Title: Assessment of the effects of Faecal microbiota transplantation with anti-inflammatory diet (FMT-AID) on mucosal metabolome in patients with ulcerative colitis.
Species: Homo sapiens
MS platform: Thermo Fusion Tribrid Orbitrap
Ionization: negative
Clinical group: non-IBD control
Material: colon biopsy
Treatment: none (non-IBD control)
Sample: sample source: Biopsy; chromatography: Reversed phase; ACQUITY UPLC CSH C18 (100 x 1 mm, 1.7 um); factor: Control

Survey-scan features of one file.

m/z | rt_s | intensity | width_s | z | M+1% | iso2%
239.9030 | 253 | 2.0e5 | 16 | - | - | -
527.1035 | 253 | 1.5e5 | 7 | 1 | 29 | -
547.0627 | 253 | 1.4e5 | 9 | - | - | -
528.0436 | 253 | 1.4e5 | 7 | - | - | -
529.0516 | 253 | 1.3e5 | 7 | - | - | -
565.1016 | 253 | 1.1e5 | 7 | - | - | -
266.0894 | 253 | 1.0e5 | 5 | - | - | -
487.0854 | 253 | 1.0e5 | 7 | - | - | -
750.1967 | 253 | 9.7e4 | 7 | - | - | -
453.0759 | 253 | 9.1e4 | 14 | 1 | 16 | -
260.0235 | 253 | 6.9e4 | 16 | - | - | -
351.1311 | 253 | 5.9e4 | 10 | - | - | -
772.1790 | 253 | 3.5e4 | 7 | - | - | -
309.1093 | 253 | 2.4e4 | 7 | - | - | -
387.1887 | 253 | 2.3e4 | 14 | - | - | -
202.0719 | 253 | 2.3e4 | 10 | - | - | -
308.1616 | 253 | 2.0e4 | 10 | - | - | -
188.9491 | 253 | 1.8e4 | 16 | - | - | -
146.9610 | 253 | 1.8e4 | 17 | - | - | -
332.0738 | 254 | 1.7e5 | 7 | - | - | -
331.1627 | 254 | 1.7e5 | 9 | 1 | 12 | -
351.0870 | 254 | 1.3e5 | 7 | - | - | -
257.0780 | 254 | 1.2e5 | 5 | - | - | -
303.0836 | 254 | 1.2e5 | 5 | - | - | -
305.0547 | 254 | 7.1e4 | 5 | - | - | -
574.0491 | 254 | 6.8e4 | 7 | - | - | -
414.0441 | 254 | 5.0e4 | 35 | - | - | -
355.2353 | 254 | 4.7e4 | 9 | - | - | -
137.0354 | 254 | 4.5e4 | 7 | - | - | -
361.1733 | 254 | 3.9e4 | 9 | - | - | -
447.1200 | 254 | 3.6e4 | 14 | - | - | -
472.2528 | 254 | 2.8e4 | 9 | - | - | -
400.1841 | 254 | 2.7e4 | 10 | - | - | -
173.0453 | 254 | 2.1e4 | 17 | - | - | -
591.1804 | 256 | 2.4e5 | 7 | 1 | 23 | -
444.1382 | 256 | 1.9e5 | 7 | - | - | -
490.1439 | 256 | 1.8e5 | 7 | - | - | -
320.0734 | 256 | 9.5e4 | 9 | - | - | -
265.1199 | 256 | 3.2e4 | 12 | - | - | -
183.8485 | 258 | 3.1e5 | 5 | - | - | -
155.8742 | 258 | 2.7e5 | 9 | - | - | -
255.0450 | 258 | 2.2e5 | 7 | - | - | -
185.8456 | 258 | 2.2e5 | 5 | - | - | -
215.8688 | 258 | 9.7e4 | 9 | - | - | -
157.8723 | 258 | 9.7e4 | 9 | - | - | -
255.8227 | 258 | 8.1e4 | 5 | - | - | -
257.8197 | 258 | 5.9e4 | 7 | - | - | -
217.8659 | 258 | 5.4e4 | 5 | - | - | -
231.0448 | 258 | 4.4e4 | 9 | - | - | -
433.1238 | 258 | 4.0e4 | 9 | - | - | -
159.8696 | 258 | 3.0e4 | 10 | - | - | -
219.8456 | 258 | 2.7e4 | 14 | - | - | -
265.8514 | 258 | 2.6e4 | 7 | - | - | -
170.8710 | 260 | 3.1e5 | 7 | - | - | -
135.0311 | 260 | 3.0e5 | 12 | - | - | -
146.0460 | 260 | 3.0e5 | 12 | - | - | -
243.0628 | 260 | 2.9e5 | 12 | - | - | -
132.8679 | 260 | 2.6e5 | 9 | - | - | -
180.8998 | 260 | 2.0e5 | 7 | - | - | -
289.0685 | 260 | 2.0e5 | 12 | - | - | -
151.0262 | 260 | 1.4e5 | 14 | - | - | -
179.0563 | 260 | 9.7e4 | 16 | - | - | -
136.9099 | 260 | 9.6e4 | 7 | - | - | -
187.8612 | 260 | 8.3e4 | 7 | - | - | -
128.9596 | 260 | 7.7e4 | 73 | - | - | -
182.8969 | 260 | 6.6e4 | 7 | - | - | -
132.0303 | 260 | 6.4e4 | 12 | - | - | -
134.8661 | 260 | 6.1e4 | 14 | - | - | -
228.0647 | 260 | 5.8e4 | 14 | - | - | -
193.8773 | 260 | 5.0e4 | 7 | - | - | -
358.0193 | 260 | 4.8e4 | 10 | - | - | -
189.8583 | 260 | 4.8e4 | 7 | - | - | -
401.1133 | 260 | 3.5e4 | 7 | - | - | -
154.9283 | 260 | 3.1e4 | 16 | - | - | -
211.9180 | 260 | 2.0e4 | 17 | - | - | -
486.2221 | 261 | 1.6e5 | 9 | 1 | 23 | -
616.0932 | 261 | 1.0e5 | 5 | - | - | -
279.0993 | 261 | 7.9e4 | 10 | - | - | -
181.0369 | 261 | 7.7e4 | 7 | - | - | -
302.0469 | 261 | 7.6e4 | 9 | - | - | -
226.9968 | 261 | 4.3e4 | 19 | - | - | -
399.2009 | 261 | 3.4e4 | 7 | - | - | -
340.1523 | 261 | 3.3e4 | 10 | - | - | -
357.1790 | 261 | 3.0e4 | 21 | - | - | -
289.9451 | 263 | 1.8e5 | 9 | - | - | -
291.9421 | 263 | 1.1e5 | 7 | - | - | -
306.0587 | 263 | 1.1e5 | 14 | 1 | 10 | -
117.0558 | 263 | 9.6e4 | 7 | - | - | -
329.1839 | 263 | 5.5e4 | 10 | - | - | -
165.0405 | 263 | 2.9e4 | 12 | - | - | -
274.1415 | 263 | 2.8e4 | 10 | - | - | -
365.1607 | 263 | 2.0e4 | 10 | - | - | -
299.9739 | 265 | 3.0e5 | 10 | 1 | 9 | 30
593.1486 | 265 | 2.5e5 | 9 | 1 | 32 | -
133.0143 | 265 | 2.2e5 | 10 | - | - | -
294.0303 | 265 | 1.7e5 | 10 | 1 | 12 | -
351.0061 | 265 | 1.2e5 | 9 | - | - | -
419.0481 | 265 | 9.4e4 | 9 | - | - | -
147.0452 | 265 | 8.9e4 | 9 | - | - | -
246.9947 | 265 | 8.6e4 | 10 | - | - | -
248.0336 | 265 | 8.2e4 | 9 | - | - | -
591.2222 | 265 | 7.2e4 | 7 | - | - | -
299.0691 | 265 | 5.4e4 | 7 | - | - | -
174.0408 | 265 | 5.3e4 | 26 | - | - | -
418.0402 | 265 | 4.5e4 | 10 | - | - | -
538.0546 | 265 | 4.1e4 | 9 | 1 | 29 | -
433.0726 | 265 | 3.8e4 | 9 | - | - | -
187.0614 | 265 | 3.8e4 | 7 | - | - | -
421.0455 | 265 | 3.2e4 | 7 | - | - | -
471.2223 | 265 | 3.1e4 | 9 | - | - | -
344.1359 | 265 | 3.1e4 | 7 | - | - | -
480.0404 | 265 | 3.0e4 | 9 | - | - | -
180.0668 | 265 | 2.6e4 | 12 | - | - | -
389.1690 | 265 | 2.4e4 | 19 | - | - | -
464.0456 | 265 | 2.2e4 | 7 | - | - | -
397.1265 | 265 | 2.1e4 | 7 | - | - | -
403.1483 | 265 | 1.9e4 | 7 | - | - | -
448.2062 | 265 | 1.7e4 | 7 | - | - | -
249.0498 | 265 | 1.7e4 | 9 | - | - | -
428.0689 | 267 | 2.1e5 | 9 | - | - | -
217.1197 | 267 | 1.3e5 | 14 | - | - | -
300.0471 | 267 | 1.3e5 | 10 | 1 | 14 | -
213.1248 | 267 | 8.7e4 | 19 | - | - | -
497.0645 | 267 | 7.2e4 | 9 | - | - | -
278.0527 | 267 | 5.5e4 | 10 | - | - | -
316.1522 | 267 | 4.9e4 | 12 | - | - | -
283.0378 | 267 | 4.0e4 | 7 | - | - | -
402.9773 | 267 | 4.0e4 | 10 | - | - | -
308.0075 | 267 | 3.6e4 | 10 | - | - | -
542.0623 | 267 | 3.2e4 | 9 | - | - | -
362.0184 | 267 | 3.1e4 | 12 | - | - | -
270.1467 | 267 | 3.1e4 | 10 | - | - | -
368.0350 | 267 | 3.0e4 | 10 | - | - | -
263.9974 | 267 | 2.8e4 | 10 | - | - | -
472.0791 | 267 | 2.6e4 | 7 | - | - | -
361.9746 | 267 | 2.5e4 | 10 | - | - | -
326.9930 | 267 | 2.1e4 | 10 | - | - | -
222.0307 | 267 | 2.0e4 | 9 | - | - | -
353.0213 | 267 | 1.8e4 | 12 | - | - | -
499.0643 | 267 | 1.8e4 | 7 | - | - | -
145.0143 | 267 | 1.7e4 | 28 | - | - | -
308.9949 | 268 | 2.3e5 | 14 | - | - | -
351.0568 | 268 | 2.0e5 | 9 | - | - | -
355.0006 | 268 | 1.3e5 | 12 | 1 | 10 | -
244.1308 | 268 | 7.1e4 | 14 | - | - | -
346.0641 | 268 | 4.0e4 | 7 | - | - | -
382.9947 | 268 | 3.1e4 | 7 | - | - | -
265.0049 | 268 | 3.0e4 | 12 | - | - | -
368.0468 | 268 | 2.3e4 | 7 | - | - | -
313.9987 | 268 | 2.1e4 | 10 | - | - | -
496.0567 | 268 | 2.1e4 | 7 | - | - | -
319.0161 | 268 | 1.7e4 | 10 | - | - | -
377.9906 | 270 | 5.3e4 | 14 | - | - | -
445.1218 | 270 | 4.2e4 | 10 | - | - | -
433.1951 | 270 | 3.9e4 | 9 | - | - | -
374.1579 | 270 | 3.6e4 | 16 | - | - | -
358.1742 | 270 | 3.4e4 | 10 | - | - | -
422.9882 | 270 | 3.1e4 | 14 | - | - | -
445.2065 | 270 | 2.9e4 | 7 | - | - | -
418.1956 | 270 | 2.7e4 | 9 | - | - | -
404.9832 | 270 | 2.6e4 | 14 | - | - | -
376.9827 | 270 | 1.8e4 | 14 | - | - | -
358.9775 | 270 | 1.8e4 | 12 | - | - | -
347.0596 | 272 | 7.1e4 | 35 | - | - | -
414.2006 | 272 | 6.6e4 | 9 | - | - | -
300.1823 | 272 | 6.0e4 | 7 | - | - | -
460.2427 | 272 | 4.6e4 | 9 | - | - | -
623.2450 | 272 | 2.8e4 | 7 | - | - | -
355.1997 | 272 | 2.0e4 | 7 | - | - | -
274.0939 | 274 | 1.7e5 | 7 | - | - | -
446.1428 | 274 | 2.2e4 | 10 | - | - | -
365.1474 | 274 | 1.9e4 | 9 | - | - | -
479.1911 | 274 | 1.7e4 | 9 | - | - | -
140.0119 | 275 | 8.1e4 | 78 | - | - | -
196.8947 | 275 | 7.6e4 | 54 | - | - | -
296.1007 | 275 | 5.2e4 | 7 | - | - | -
136.8631 | 275 | 3.6e4 | 9 | - | - | -
248.8876 | 275 | 2.2e4 | 54 | - | - | -
317.1262 | 275 | 2.0e4 | 7 | - | - | -
409.1376 | 275 | 2.0e4 | 12 | - | - | -
416.2162 | 275 | 2.0e4 | 17 | - | - | -
301.1525 | 277 | 9.5e4 | 10 | - | - | -
103.9203 | 277 | 6.0e4 | 167 | - | - | -
402.2006 | 277 | 4.3e4 | 12 | - | - | -
437.5838 | 277 | 3.5e4 | 7 | - | - | -
302.1187 | 277 | 2.5e4 | 12 | - | - | -
211.0015 | 277 | 2.4e4 | 85 | - | - | -
264.8825 | 277 | 1.7e4 | 50 | - | - | -
470.2270 | 279 | 1.3e5 | 9 | - | - | -
426.0699 | 279 | 3.6e4 | 17 | - | - | -
346.1629 | 279 | 3.2e4 | 21 | - | - | -
284.1622 | 279 | 1.9e4 | 7 | - | - | -
430.0393 | 279 | 1.7e4 | 45 | - | - | -
366.1316 | 280 | 1.8e5 | 7 | - | - | -
294.0851 | 280 | 1.4e5 | 7 | - | - | -
626.2449 | 280 | 1.0e5 | 9 | 1 | 29 | -
327.1682 | 280 | 4.4e4 | 9 | - | - | -
415.1959 | 280 | 3.9e4 | 9 | - | - | -
414.2734 | 280 | 3.9e4 | 10 | - | - | -
284.0562 | 280 | 3.7e4 | 7 | - | - | -
265.0836 | 280 | 3.7e4 | 7 | - | - | -
502.2282 | 280 | 3.7e4 | 7 | - | - | -
423.2374 | 280 | 3.0e4 | 7 | - | - | -
287.0892 | 282 | 1.6e5 | 7 | - | - | -
131.0350 | 282 | 9.7e4 | 10 | - | - | -
201.1247 | 282 | 8.2e4 | 16 | - | - | -
440.2892 | 282 | 8.0e4 | 9 | - | - | -
304.0794 | 282 | 7.9e4 | 7 | - | - | -
277.0602 | 282 | 7.8e4 | 7 | - | - | -
497.1034 | 282 | 6.9e4 | 38 | 1 | 23 | -
157.8723 | 282 | 6.5e4 | 16 | - | - | -
293.1150 | 282 | 6.4e4 | 9 | - | - | -
391.0172 | 282 | 5.6e4 | 43 | - | - | -
421.1741 | 282 | 3.0e4 | 7 | - | - | -
142.9139 | 282 | 2.8e4 | 31 | - | - | -
460.1087 | 282 | 2.8e4 | 26 | - | - | -
445.5812 | 282 | 2.0e4 | 14 | - | - | -
359.1582 | 282 | 1.8e4 | 14 | - | - | -
183.8485 | 284 | 1.9e5 | 26 | - | - | -
326.1253 | 284 | 1.1e5 | 10 | 1 | 16 | -
136.9099 | 284 | 9.5e4 | 54 | - | - | -
193.8773 | 284 | 8.6e4 | 24 | - | - | -
172.8681 | 284 | 7.9e4 | 42 | - | - | -
336.8597 | 284 | 7.7e4 | 21 | - | - | -
388.1737 | 284 | 5.9e4 | 12 | 1 | 19 | -
188.9334 | 284 | 4.6e4 | 158 | - | - | -
670.3190 | 284 | 3.6e4 | 7 | - | - | -
136.8631 | 284 | 3.5e4 | 7 | - | - | -
210.8676 | 284 | 3.4e4 | 23 | - | - | -
188.9494 | 284 | 2.9e4 | 57 | - | - | -
290.8545 | 284 | 2.1e4 | 150 | - | - | -
326.8307 | 284 | 2.0e4 | 23 | - | - | -
227.1404 | 284 | 1.7e4 | 10 | - | - | -
447.2108 | 284 | 1.7e4 | 17 | - | - | -
420.8424 | 284 | 1.7e4 | 52 | - | - | -
246.0988 | 286 | 1.4e5 | 10 | - | - | -
170.8710 | 286 | 1.1e5 | 31 | - | - | -
185.8456 | 286 | 1.1e5 | 24 | - | - | -
102.9488 | 286 | 1.1e5 | 155 | - | - | -
447.1932 | 286 | 9.9e4 | 7 | - | - | -
187.8612 | 286 | 9.4e4 | 50 | - | - | -
190.0182 | 286 | 5.9e4 | 45 | - | - | -
207.9190 | 286 | 4.3e4 | 56 | - | - | -
255.0968 | 286 | 4.2e4 | 16 | - | - | -
197.8901 | 286 | 4.2e4 | 49 | - | - | -
186.9039 | 286 | 3.7e4 | 31 | - | - | -
203.9062 | 286 | 3.3e4 | 21 | - | - | -
123.9465 | 286 | 3.2e4 | 75 | - | - | -
258.1465 | 286 | 3.2e4 | 23 | - | - | -
206.8549 | 286 | 2.6e4 | 21 | - | - | -
489.2329 | 286 | 2.5e4 | 7 | - | - | -
308.8646 | 286 | 2.4e4 | 26 | - | - | -
149.8874 | 286 | 2.3e4 | 24 | - | - | -
138.9069 | 286 | 2.3e4 | 54 | - | - | -
144.9433 | 286 | 2.2e4 | 158 | - | - | -
159.8788 | 286 | 2.2e4 | 49 | - | - | -
270.1466 | 286 | 2.1e4 | 7 | - | - | -
195.8745 | 286 | 2.1e4 | 24 | - | - | -
461.9772 | 286 | 1.9e4 | 37 | - | - | -
430.1955 | 286 | 1.9e4 | 7 | - | - | -
386.8423 | 286 | 1.7e4 | 33 | - | - | -
262.0397 | 287 | 1.2e5 | 10 | - | - | -
244.0290 | 287 | 8.0e4 | 28 | - | - | -
515.2485 | 287 | 4.8e4 | 9 | - | - | -
314.1730 | 287 | 4.6e4 | 9 | - | - | -
231.1354 | 287 | 4.2e4 | 16 | - | - | -
328.0461 | 287 | 4.1e4 | 35 | - | - | -
178.8806 | 287 | 4.1e4 | 24 | - | - | -
809.3826 | 287 | 3.1e4 | 7 | - | - | -
89.0257 | 287 | 2.8e4 | 59 | - | - | -
318.1678 | 287 | 2.1e4 | 9 | - | - | -
112.0405 | 287 | 1.9e4 | 61 | - | - | -
155.8743 | 289 | 1.9e5 | 30 | - | - | -
192.0338 | 289 | 1.1e5 | 19 | - | - | -
189.8583 | 289 | 6.1e4 | 47 | - | - | -
307.8568 | 289 | 5.7e4 | 56 | - | - | -
157.8724 | 289 | 5.6e4 | 17 | - | - | -
241.8925 | 289 | 3.9e4 | 134 | - | - | -
288.1572 | 289 | 3.6e4 | 26 | - | - | -
287.1732 | 289 | 3.4e4 | 12 | - | - | -
279.1357 | 289 | 3.4e4 | 10 | - | - | -
302.1729 | 289 | 2.8e4 | 12 | - | - | -
360.1246 | 289 | 2.4e4 | 7 | - | - | -
448.1852 | 289 | 2.3e4 | 7 | - | - | -
122.8942 | 289 | 1.9e4 | 30 | - | - | -
387.1896 | 289 | 1.9e4 | 28 | - | - | -
160.8422 | 291 | 2.6e5 | 49 | - | - | -
180.8998 | 291 | 1.8e5 | 54 | - | - | -
225.0884 | 291 | 1.3e5 | 9 | - | - | -
126.8811 | 291 | 7.2e4 | 49 | - | - | -
164.8363 | 291 | 7.0e4 | 49 | - | - | -
182.8969 | 291 | 5.6e4 | 54 | - | - | -
128.8782 | 291 | 4.4e4 | 49 | - | - | -
316.1886 | 291 | 2.1e4 | 7 | - | - | -
378.1351 | 291 | 2.0e4 | 7 | - | - | -
162.8392 | 293 | 2.5e5 | 49 | - | - | -
221.0935 | 293 | 1.9e5 | 10 | 1 | 9 | -
754.3040 | 293 | 4.1e4 | 9 | - | - | -
474.2221 | 293 | 3.7e4 | 14 | - | - | -
359.1947 | 293 | 3.0e4 | 12 | - | - | -
602.3539 | 293 | 2.4e4 | 7 | - | - | -
331.1421 | 293 | 2.3e4 | 7 | - | - | -
198.9366 | 293 | 2.1e4 | 129 | - | - | -
235.1092 | 293 | 1.9e4 | 9 | - | - | -
259.1305 | 294 | 1.9e5 | 12 | 1 | 9 | -
531.3164 | 294 | 8.6e4 | 9 | - | - | -
334.1417 | 294 | 6.9e4 | 9 | - | - | -
444.2477 | 294 | 5.5e4 | 9 | - | - | -
586.2862 | 294 | 3.8e4 | 9 | - | - | -
304.1521 | 294 | 2.7e4 | 12 | - | - | -
328.1523 | 294 | 2.6e4 | 12 | - | - | -
187.0614 | 294 | 2.5e4 | 10 | - | - | -
272.1624 | 294 | 2.3e4 | 16 | - | - | -
289.0814 | 294 | 2.0e4 | 9 | - | - | -
281.1125 | 294 | 1.9e4 | 12 | - | - | -
403.1845 | 294 | 1.7e4 | 33 | - | - | -
595.1441 | 296 | 1.8e5 | 10 | 1 | 22 | -
403.1457 | 296 | 9.1e4 | 10 | 1 | 16 | -
117.0557 | 296 | 6.1e4 | 16 | - | - | -
245.0970 | 296 | 6.1e4 | 16 | - | - | -
651.3020 | 296 | 5.4e4 | 7 | - | - | -
374.1403 | 296 | 5.0e4 | 9 | - | - | -
374.1579 | 296 | 4.1e4 | 7 | - | - | -
460.2064 | 296 | 3.6e4 | 9 | - | - | -
300.1824 | 296 | 3.5e4 | 7 | - | - | -
446.2270 | 296 | 2.8e4 | 7 | - | - | -
304.1311 | 296 | 2.1e4 | 9 | - | - | -
454.3049 | 296 | 2.1e4 | 7 | - | - | -
345.1789 | 298 | 1.4e5 | 12 | 1 | 17 | -
245.1148 | 298 | 8.1e4 | 10 | - | - | -
343.1632 | 298 | 7.3e4 | 7 | - | - | -
384.0338 | 298 | 7.0e4 | 43 | - | - | -
513.3422 | 298 | 3.6e4 | 9 | - | - | -
302.1365 | 298 | 3.6e4 | 12 | - | - | -
454.2322 | 298 | 3.5e4 | 9 | - | - | -
227.1041 | 298 | 3.4e4 | 10 | - | - | -
219.0778 | 298 | 3.3e4 | 14 | - | - | -
456.5562 | 298 | 1.8e4 | 47 | - | - | -
536.2127 | 298 | 1.8e4 | 7 | - | - | -
417.2004 | 298 | 1.8e4 | 40 | - | - | -
518.2120 | 300 | 6.9e4 | 7 | - | - | -
530.2750 | 300 | 6.7e4 | 9 | 1 | 25 | -
318.1104 | 300 | 6.7e4 | 9 | - | - | -
360.1788 | 300 | 5.1e4 | 9 | - | - | -
380.1475 | 300 | 4.6e4 | 9 | - | - | -
359.1583 | 300 | 3.1e4 | 17 | - | - | -
391.1635 | 300 | 2.8e4 | 9 | - | - | -
444.2112 | 300 | 1.8e4 | 16 | - | - | -
345.1078 | 300 | 1.7e4 | 7 | - | - | -
244.1308 | 301 | 1.5e5 | 16 | 1 | 10 | -
277.1201 | 301 | 1.2e5 | 10 | 1 | 16 | -
473.2380 | 301 | 7.6e4 | 10 | - | - | -
449.1804 | 301 | 6.5e4 | 9 | - | - | -
153.0195 | 301 | 6.0e4 | 9 | - | - | -
506.2023 | 301 | 4.1e4 | 7 | - | - | -
314.1365 | 301 | 2.2e4 | 10 | - | - | -
440.2165 | 301 | 2.0e4 | 14 | - | - | -
360.0725 | 301 | 1.7e4 | 35 | - | - | -
254.0807 | 303 | 3.0e5 | 7 | - | - | -
318.0294 | 303 | 2.7e5 | 7 | - | - | -
303.0818 | 303 | 1.0e5 | 5 | - | - | -
276.0628 | 303 | 9.8e4 | 5 | - | - | -
88.0404 | 303 | 9.5e4 | 7 | - | - | -
256.0778 | 303 | 8.9e4 | 7 | - | - | -
317.0213 | 303 | 8.8e4 | 5 | - | - | -
301.0267 | 303 | 8.3e4 | 7 | - | - | -
354.0794 | 303 | 8.2e4 | 5 | - | - | -
564.2080 | 303 | 6.3e4 | 5 | - | - | -
332.0974 | 303 | 3.8e4 | 10 | - | - | -
332.1473 | 303 | 3.8e4 | 17 | - | - | -
440.2641 | 303 | 3.4e4 | 9 | - | - | -
342.1682 | 303 | 2.0e4 | 10 | - | - | -
385.1741 | 305 | 7.2e4 | 9 | - | - | -
773.3828 | 305 | 3.7e4 | 9 | - | - | -
708.3238 | 305 | 3.4e4 | 7 | - | - | -
479.1911 | 307 | 4.0e4 | 10 | - | - | -
387.2261 | 307 | 3.9e4 | 10 | - | - | -
486.2586 | 307 | 2.2e4 | 9 | - | - | -
611.1381 | 308 | 7.5e4 | 24 | 1 | 25 | -
392.1476 | 308 | 4.1e4 | 7 | - | - | -
274.1416 | 308 | 3.1e4 | 12 | - | - | -
314.1730 | 308 | 3.1e4 | 10 | - | - | -
258.1466 | 308 | 2.3e4 | 10 | - | - | -
336.1211 | 308 | 2.0e4 | 7 | - | - | -
501.2330 | 308 | 1.9e4 | 7 | - | - | -
208.0441 | 310 | 1.9e5 | 5 | - | - | -
249.0709 | 310 | 1.3e5 | 5 | - | - | -
134.8650 | 310 | 9.1e4 | 204 | - | - | -
215.0830 | 310 | 6.6e4 | 5 | - | - | -
371.1947 | 310 | 4.7e4 | 12 | - | - | -
136.8632 | 310 | 4.5e4 | 26 | - | - | -
160.0406 | 310 | 4.4e4 | 7 | - | - | -
255.8227 | 310 | 4.0e4 | 43 | - | - | -
430.2321 | 310 | 3.9e4 | 10 | - | - | -
443.2163 | 310 | 2.8e4 | 10 | - | - | -
330.1680 | 310 | 2.6e4 | 16 | - | - | -
429.2117 | 310 | 2.4e4 | 7 | - | - | -
422.1696 | 310 | 2.0e4 | 10 | - | - | -
233.9472 | 310 | 1.8e4 | 160 | - | - | -
727.4023 | 312 | 1.3e5 | 9 | 1 | 37 | -
